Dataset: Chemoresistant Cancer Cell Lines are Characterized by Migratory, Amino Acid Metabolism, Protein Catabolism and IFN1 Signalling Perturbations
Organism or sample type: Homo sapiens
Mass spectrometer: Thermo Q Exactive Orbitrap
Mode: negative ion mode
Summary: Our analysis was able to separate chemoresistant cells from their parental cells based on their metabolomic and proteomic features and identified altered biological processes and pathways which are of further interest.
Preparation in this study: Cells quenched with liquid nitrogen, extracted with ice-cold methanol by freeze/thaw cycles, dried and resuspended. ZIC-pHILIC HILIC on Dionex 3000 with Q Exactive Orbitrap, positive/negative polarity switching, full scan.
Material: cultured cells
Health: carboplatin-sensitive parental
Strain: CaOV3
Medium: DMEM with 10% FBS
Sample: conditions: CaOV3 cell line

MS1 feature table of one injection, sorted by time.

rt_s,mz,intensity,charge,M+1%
754,381.6990,2.5e6,-,-
754,305.7627,1.1e6,-,-
754,348.3867,1.0e6,2,54
754,301.7668,9.9e5,-,-
755,389.8761,1.4e6,-,-
755,176.0714,8.2e5,-,-
755,476.6258,7.0e5,-,-
755,908.7053,5.7e5,-,-
756,930.6869,1.1e6,-,-
756,300.9525,6.5e5,-,-
757,368.3831,6.3e5,2,64
757,325.9036,5.9e5,-,-
758,190.9432,8.9e5,-,-
758,296.9066,8.2e5,-,-
758,207.9529,6.0e5,-,-
759,401.3683,6.9e5,-,-
759,402.8716,6.7e5,-,-
759,473.8586,6.5e5,-,-
759,559.8139,5.9e5,-,-
760,222.0980,1.8e6,-,-
760,431.8674,1.1e6,-,-
760,460.9062,6.6e5,-,-
760,256.9264,6.2e5,-,-
760,136.0329,5.9e5,-,-
761,314.8996,1.1e6,-,-
761,179.0558,7.9e5,-,-
762,150.9985,5.8e5,-,-
762,246.9807,5.7e5,-,-
763,280.1034,2.0e6,-,-
764,594.0615,1.3e6,-,-
764,185.9709,7.3e5,-,-
764,302.0852,5.9e5,-,-
765,245.0426,1.0e6,-,-
765,572.0786,2.2e6,1,18
765,427.9196,8.9e5,-,-
765,385.4398,6.7e5,-,-
765,180.0445,6.4e5,-,-
766,603.9221,2.7e6,-,-
766,559.9311,2.6e6,-,-
766,486.9550,2.0e6,-,-
766,360.9941,1.7e6,-,-
766,285.5360,1.5e6,-,-
766,473.5134,1.5e6,2,47
766,163.0394,1.3e6,-,-
766,539.9379,1.2e6,-,-
766,572.9220,9.5e5,-,-
766,943.7972,8.8e5,-,-
766,640.0173,6.9e5,-,-
766,190.9546,6.8e5,-,-
766,489.0859,6.4e5,-,-
767,625.9042,3.2e6,-,-
767,533.0493,3.0e6,1,42
767,380.9905,2.8e6,-,-
767,511.0675,2.4e6,-,-
767,475.9756,1.7e6,-,-
767,145.9359,1.4e6,-,-
767,173.0928,1.1e6,-,-
767,119.0500,9.7e5,-,-
767,386.0829,9.6e5,-,-
767,370.0126,9.0e5,-,-
767,546.4940,8.5e5,-,-
767,163.9632,7.5e5,-,-
767,314.0620,6.4e5,-,-
767,134.0609,5.7e5,-,-
768,427.0849,4.3e6,1,29
768,467.0776,2.9e6,-,-
768,466.9585,2.8e6,-,-
768,581.9406,2.0e6,-,-
768,595.0516,1.7e6,-,-
768,414.4777,1.6e6,-,-
768,617.0322,1.4e6,-,-
768,361.1399,1.3e6,-,-
768,286.0306,1.3e6,-,-
768,292.0800,1.2e6,-,-
768,144.1734,1.2e6,-,-
768,420.5306,7.7e5,-,-
768,701.0153,7.3e5,-,-
768,515.5055,7.0e5,-,-
768,428.4206,6.1e5,-,-
769,391.9945,4.6e6,1,16
769,639.0128,2.3e6,-,-
769,526.4951,9.5e5,-,-
770,309.0156,4.5e6,1,27
770,497.9588,3.7e6,-,-
770,433.9725,3.2e6,2,34
770,364.1006,2.1e6,-,-
770,573.0424,1.9e6,1,39
770,455.9690,1.7e6,-,-
770,592.9231,9.9e5,-,-
771,396.4308,1.9e6,-,-
771,566.3683,1.5e6,-,-
771,220.0586,1.2e6,-,-
771,307.9939,9.1e5,-,-
772,151.0606,5.1e6,-,-
772,422.8116,2.6e6,-,-
772,454.9717,1.6e6,-,-
772,164.0383,1.6e6,-,-
772,343.4489,1.4e6,-,-
772,538.0256,1.4e6,-,-
772,116.9343,8.4e5,-,-
